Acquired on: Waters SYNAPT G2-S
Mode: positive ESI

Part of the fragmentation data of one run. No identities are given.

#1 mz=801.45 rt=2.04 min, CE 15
strong (>30%): 219.15
medium (5-30%): 220.16 95.80
weak (<5%): 203.12 784.42 220.15 96.09 528.11 95.50 797.17 535.98 221.16 801.47 801.44 617.50 54.95 454.11 785.43

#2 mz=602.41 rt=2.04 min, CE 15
strong (>30%): 423.83 579.03 547.92 345.17 150.10 236.05 560.53 319.19 285.47 602.27 344.47 429.67 501.45 602.25 86.45 255.02 190.96 143.07

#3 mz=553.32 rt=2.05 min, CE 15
strong (>30%): 553.32 313.14 419.56
medium (5-30%): 553.30 478.18 361.89 201.29 534.36 183.34 282.21 317.21 331.70 100.94 269.19 384.11 315.14 316.17 231.11

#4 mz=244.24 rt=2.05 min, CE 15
strong (>30%): 244.24
medium (5-30%): 226.23 89.00 134.02 161.96 90.56 114.90 244.21
weak (<5%): 92.99 117.00 244.11 227.23 160.00

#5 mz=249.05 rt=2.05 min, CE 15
strong (>30%): 150.09 149.01 134.08 230.27 183.10 85.89 189.13
medium (5-30%): 52.91 140.80 147.99

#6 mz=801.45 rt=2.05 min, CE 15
strong (>30%): 219.15
medium (5-30%): 220.15
weak (<5%): 220.16 203.12 784.44 801.46 152.35 52.20 611.30 696.93 203.13 260.75 192.08 801.59 256.19 334.16 140.08 233.37

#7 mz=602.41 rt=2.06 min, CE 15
strong (>30%): 88.07 223.09 220.20 274.14
medium (5-30%): 389.11 291.87 528.84 565.27 499.01 602.38 187.13 338.47 365.19 527.84

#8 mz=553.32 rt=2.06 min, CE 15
strong (>30%): 553.33 313.14 173.12 177.04 177.07 254.09 244.24
medium (5-30%): 314.15 553.36 176.55 219.15 375.11 525.18 534.48 553.56 219.36 335.14 355.02

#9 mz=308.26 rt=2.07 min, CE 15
strong (>30%): 108.12 308.26 86.96 122.99 51.05 114.12
medium (5-30%): 113.59 169.04 115.47 56.66 114.08 141.23 117.90 170.13 235.77 215.13 226.19 100.07

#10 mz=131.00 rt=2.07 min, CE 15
strong (>30%): 78.98 103.47 112.99 102.47

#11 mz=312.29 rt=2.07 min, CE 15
strong (>30%): 312.29
medium (5-30%): 216.98 209.14 167.03 310.35
weak (<5%): 254.18 242.04 259.07 234.91 130.11 211.13 104.14 85.07 145.06 203.70 141.05 122.94 119.25

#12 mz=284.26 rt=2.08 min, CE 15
strong (>30%): 284.26
medium (5-30%): 284.30 116.10 238.25 202.07
weak (<5%): 230.01 170.88 85.07 98.95 212.21 225.15 246.39 284.23 267.08 178.63 185.93

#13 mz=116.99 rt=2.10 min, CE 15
strong (>30%): 116.99

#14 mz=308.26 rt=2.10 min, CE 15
strong (>30%): 128.09 194.96 141.08 156.95 150.09 142.11 308.26 114.08 214.98 238.00 179.12 193.99 214.96 162.97 211.09 226.19 220.08
medium (5-30%): 235.00

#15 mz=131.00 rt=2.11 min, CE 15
strong (>30%): 78.98 131.00 104.99
medium (5-30%): 113.99

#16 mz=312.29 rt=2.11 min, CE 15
strong (>30%): 312.29 312.33
medium (5-30%): 95.08 106.08 252.10 312.28 156.07 123.95 119.07 126.08 147.10 263.79 84.22 174.02 275.01 149.09 207.88 159.03

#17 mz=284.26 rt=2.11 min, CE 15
strong (>30%): 284.30
medium (5-30%): 284.26 284.26 169.09 270.25 197.07 227.18 284.08 173.07 166.11 151.05 144.01 88.07 119.42
weak (<5%): 230.81

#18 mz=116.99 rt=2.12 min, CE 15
strong (>30%): 116.99 78.98

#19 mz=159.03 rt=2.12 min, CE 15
strong (>30%): 146.23 116.99 52.90 129.02 78.98 116.99 105.23 111.51 90.47 87.02 118.84 89.00 113.00 85.00 110.28 144.12 62.32 86.98

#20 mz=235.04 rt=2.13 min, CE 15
strong (>30%): 138.94 235.04 61.46 156.95 61.41 127.01 58.83
medium (5-30%): 178.97 176.27 164.95 189.10 123.08 104.94 217.03 122.08 166.93 220.23 194.96

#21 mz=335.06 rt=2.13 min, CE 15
strong (>30%): 138.94 218.99 122.95 156.95 190.96 261.03 164.95
medium (5-30%): 159.03 202.96 174.97 200.98 220.97 262.03 139.94 200.98 78.98 162.97 201.98

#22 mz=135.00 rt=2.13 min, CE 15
strong (>30%): 109.07 64.32 107.01 109.40
medium (5-30%): 78.98 119.02 105.01

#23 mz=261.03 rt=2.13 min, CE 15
strong (>30%): 138.94 200.98 142.95 130.98 156.94 162.97 148.96 190.98 128.10 176.95 179.97 104.94 120.95 140.94 164.95 219.99 238.17 140.72

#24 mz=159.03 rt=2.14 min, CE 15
strong (>30%): 159.03 116.99 101.00 62.99 78.98
medium (5-30%): 77.00 87.02 111.01 133.02 97.00 88.98 85.03 91.00 90.00 113.31 136.10 120.00 96.23

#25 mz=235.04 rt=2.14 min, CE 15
strong (>30%): 235.04 138.94 192.98 156.95
medium (5-30%): 120.93 150.10 167.98 194.96 84.04 124.08 86.95 107.18 193.05 121.07 120.93 195.10 200.98 121.07

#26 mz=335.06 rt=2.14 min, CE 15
strong (>30%): 138.94 218.99
medium (5-30%): 156.95 261.03 122.95 200.98 162.97 140.95 164.95 139.94 190.96 194.96 159.03 220.97 202.96 176.95 219.99 78.98

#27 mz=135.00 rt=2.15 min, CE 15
strong (>30%): 135.05 62.99

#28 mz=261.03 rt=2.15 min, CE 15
strong (>30%): 140.95 122.95 169.94 94.05 138.94 151.08 120.07 218.99 151.17 116.17 191.97
medium (5-30%): 148.95 152.78 92.06 261.15 78.98 180.94 203.07

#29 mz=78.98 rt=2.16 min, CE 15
strong (>30%): 60.76 62.03 72.79 58.14 75.55 68.80 53.64 70.94 71.48
medium (5-30%): 78.81 69.32 68.87 50.97 73.68 61.83 63.50 64.60 73.43

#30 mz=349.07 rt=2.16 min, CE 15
strong (>30%): 261.03 218.99 138.94 190.96 162.97
medium (5-30%): 237.00 219.99 122.94 164.95 188.98 262.03 140.95 117.03 159.03 178.96 311.01 190.98 79.05

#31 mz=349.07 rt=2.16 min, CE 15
strong (>30%): 138.94 218.99 162.97 190.96 261.03 200.98
medium (5-30%): 156.95 120.07 268.09 182.98 122.94 79.05 219.99 150.96 164.95 219.99 269.15 335.13

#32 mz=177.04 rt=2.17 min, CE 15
strong (>30%): 159.03 78.98 116.99 136.01 135.00 103.01 177.03 109.00 131.00 165.02
medium (5-30%): 114.00 145.97 133.00 113.00 163.02 80.15 62.99 160.03

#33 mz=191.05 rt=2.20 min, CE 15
strong (>30%): 86.51 127.16 189.11 107.05 67.88 57.39 188.93 54.41 58.99 123.85 73.01 74.51 152.58 89.49 91.12 85.33 105.65 175.56

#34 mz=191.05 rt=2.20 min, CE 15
strong (>30%): 144.43 109.74 62.98 103.01 151.10 140.91 135.02 87.08 119.00 136.00 89.00 191.10 94.99 180.08
medium (5-30%): 131.07 115.01 164.18 79.06

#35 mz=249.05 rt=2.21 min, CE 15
strong (>30%): 246.61 164.27 241.36 128.65 124.80 93.26 249.05 73.07 51.08 97.42 205.98 195.15 54.83 121.39 138.74 205.92 225.91 52.23

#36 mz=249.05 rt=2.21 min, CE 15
strong (>30%): 249.05 206.57 113.09 82.43 224.06 177.94 230.23 122.05 138.09 164.10 177.15 111.08 206.78 248.91 106.06 95.05 65.64 110.07

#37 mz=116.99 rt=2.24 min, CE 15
strong (>30%): 115.48 53.24 85.65 94.23 96.28 56.10 58.76 80.39 65.36 57.88 64.75 70.10 75.23 92.35 76.96 60.32 55.56 69.36

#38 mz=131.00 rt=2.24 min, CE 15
strong (>30%): 69.31 62.99 62.78 78.98 102.20 124.66

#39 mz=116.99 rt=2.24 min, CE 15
strong (>30%): 86.45
medium (5-30%): 59.45

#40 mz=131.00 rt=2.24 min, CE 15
strong (>30%): 123.00 112.99 104.05 87.98 113.10 128.69 77.41

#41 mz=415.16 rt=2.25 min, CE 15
strong (>30%): 119.08
medium (5-30%): 367.16 237.29 287.72 93.06 103.04 154.01 309.55 71.32 102.60
weak (<5%): 90.21 120.08 341.65 137.88 221.32 258.72 287.67 294.06

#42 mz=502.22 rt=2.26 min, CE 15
strong (>30%): 119.07 295.46 61.92 139.20 162.20 295.92 156.58 486.91 199.42 107.08 303.35
medium (5-30%): 314.46 95.70 98.09 54.83 98.60 305.84 410.22

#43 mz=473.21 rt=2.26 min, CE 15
strong (>30%): 390.06 361.36 95.13 165.07 388.10 307.86 190.06 210.81 456.78 98.07 213.26 457.82 432.83 173.19 252.29 387.21 424.33 205.58

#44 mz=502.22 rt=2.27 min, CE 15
strong (>30%): 119.08 107.07
medium (5-30%): 265.08 91.05 359.41 261.03 415.17 486.14 152.07 165.06 136.07 281.02 458.24 473.20 113.41 110.46 266.99 79.05

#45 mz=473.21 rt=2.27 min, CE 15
strong (>30%): 165.07 426.84 263.01 285.53 441.19 284.73 338.21
medium (5-30%): 294.08 314.55 328.04 207.99 253.54 71.81 118.63 416.08 301.07 207.08 249.05

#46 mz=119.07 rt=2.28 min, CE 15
strong (>30%): 74.73 79.64 113.11 55.89 90.48 78.39 52.72 87.97 110.40 102.30 68.47 60.64 104.58 54.75 67.30 87.79
medium (5-30%): 60.71 65.28

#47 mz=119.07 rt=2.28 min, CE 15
strong (>30%): 78.98 54.96 69.95
medium (5-30%): 79.14

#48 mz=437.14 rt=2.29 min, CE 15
strong (>30%): 437.14 437.15
medium (5-30%): 338.98 220.50 340.64 78.98 126.78 258.46 147.07 379.78 135.40 138.92 65.70 198.61 221.49 193.13 255.48 139.66

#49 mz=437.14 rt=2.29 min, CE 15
strong (>30%): 437.14
medium (5-30%): 432.95 326.29 88.49 310.00 343.66 278.95 346.40
weak (<5%): 152.06 149.01 304.09 129.17 193.00 345.81 393.46 198.05 234.84 337.88

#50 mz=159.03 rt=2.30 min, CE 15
strong (>30%): 130.30 90.16 62.18 159.03 87.97 156.28 115.01 101.00 87.02 116.99 54.81 111.02 127.75 78.98 56.72 152.43 71.50 97.33

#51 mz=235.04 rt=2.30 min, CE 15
strong (>30%): 138.94 141.02
medium (5-30%): 235.04 99.95 103.55 198.06 205.90 221.00 79.05 134.22 132.06 164.95 150.09 80.06 184.58 124.96 221.61 220.10

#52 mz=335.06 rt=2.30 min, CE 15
strong (>30%): 138.94 261.03 218.99 122.95 162.97
medium (5-30%): 190.96 200.98 164.95 156.95 159.03 262.03 202.96 194.96 116.99 104.94 140.95 220.97 140.94

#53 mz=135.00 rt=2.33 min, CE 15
strong (>30%): 78.98

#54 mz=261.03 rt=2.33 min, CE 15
strong (>30%): 156.95 182.97 104.94 146.94 122.95 145.06 62.99 132.98 107.05 218.99 237.59 97.09 228.05 109.06 201.98 261.03 190.11
medium (5-30%): 214.14

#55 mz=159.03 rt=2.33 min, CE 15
strong (>30%): 159.03 116.99 87.02 100.99 133.06 113.00 129.02
medium (5-30%): 85.00 133.04 87.02 141.02 143.06 81.73 78.00 97.00 120.06 78.98 89.00

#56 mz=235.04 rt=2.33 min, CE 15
strong (>30%): 138.94 156.95 235.04 99.08 165.15
medium (5-30%): 167.13 141.02 159.03 220.11 230.99 174.08 152.10 191.00 79.04 126.09 151.09 157.94 141.16

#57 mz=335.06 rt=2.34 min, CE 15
strong (>30%): 138.94 218.99 261.03 156.95 164.95 162.97 190.96
medium (5-30%): 122.95 159.03 200.98 202.96 194.96 188.99 220.97 140.95 139.94 166.93 140.94

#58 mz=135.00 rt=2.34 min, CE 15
strong (>30%): 104.99 109.07 134.99

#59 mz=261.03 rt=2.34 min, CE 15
strong (>30%): 146.94 261.10 120.07 162.97 178.96 174.96 140.95 163.97 160.95 166.94 134.94 209.05 246.08
medium (5-30%): 188.98 227.06 164.98 122.94 185.69

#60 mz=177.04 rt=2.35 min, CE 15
strong (>30%): 159.03 58.43 59.06 85.01 132.06 135.00 55.39 115.15 101.21
medium (5-30%): 128.47 149.13 129.53 113.00 70.05 101.30 112.12 126.46 136.90
